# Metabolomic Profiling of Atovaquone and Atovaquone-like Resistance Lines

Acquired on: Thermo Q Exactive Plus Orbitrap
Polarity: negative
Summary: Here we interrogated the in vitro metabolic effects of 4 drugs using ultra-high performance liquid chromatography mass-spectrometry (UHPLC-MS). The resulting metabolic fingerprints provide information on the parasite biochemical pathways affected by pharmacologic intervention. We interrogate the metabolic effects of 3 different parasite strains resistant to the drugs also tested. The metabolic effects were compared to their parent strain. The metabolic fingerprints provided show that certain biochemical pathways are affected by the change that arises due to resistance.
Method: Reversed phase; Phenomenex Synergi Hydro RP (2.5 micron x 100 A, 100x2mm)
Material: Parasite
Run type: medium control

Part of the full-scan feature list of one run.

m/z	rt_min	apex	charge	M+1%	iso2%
406.279	16.60	8.4e5	-	-	-
300.254	16.63	2.3e7	1	19	1
459.380	16.63	7.1e5	1	25	4
317.244	16.66	1.4e6	1	18	1
529.422	16.71	8.2e5	1	32	5
288.182	16.73	6.8e6	1	16	1
264.137	16.73	9.4e5	-	-	-
270.244	16.83	4.2e6	1	17	-
284.223	16.83	1.7e6	1	17	2
359.292	16.83	8.4e5	1	21	-
272.187	16.90	1.0e6	1	15	1
375.278	16.98	9.7e5	1	22	30
353.280	16.98	7.2e5	1	21	2
399.323	17.01	1.8e6	1	25	3
355.053	17.04	1.3e6	1	7	4
908.314	17.04	1.1e6	1	51	15
892.319	17.06	1.2e6	1	57	13
836.257	17.06	1.1e6	1	51	12
353.049	17.07	5.3e7	1	21	4
729.087	17.07	1.0e6	-	-	-
353.280	17.19	1.2e6	1	21	2
401.338	17.20	7.2e5	1	24	2
254.140	17.21	3.1e6	1	14	1
274.202	17.24	1.5e6	1	15	1
270.244	17.27	2.8e6	1	17	1
300.254	17.40	6.1e6	1	18	-
253.156	17.41	1.2e6	1	14	-
469.292	17.42	1.6e6	1	28	4
436.318	17.43	9.7e5	1	25	3
527.406	17.43	7.1e5	1	34	6
453.297	17.45	4.0e7	1	28	4
385.271	17.45	8.7e5	1	23	-
724.413	17.45	8.0e5	1	40	10
475.278	17.46	1.1e7	1	26	3
308.148	17.46	3.3e6	-	-	-
455.312	17.46	1.1e6	1	26	3
423.287	17.46	9.1e5	1	24	3
284.103	17.46	8.2e5	1	12	34
262.121	17.46	8.1e5	1	13	33
332.169	17.52	1.5e6	1	13	-
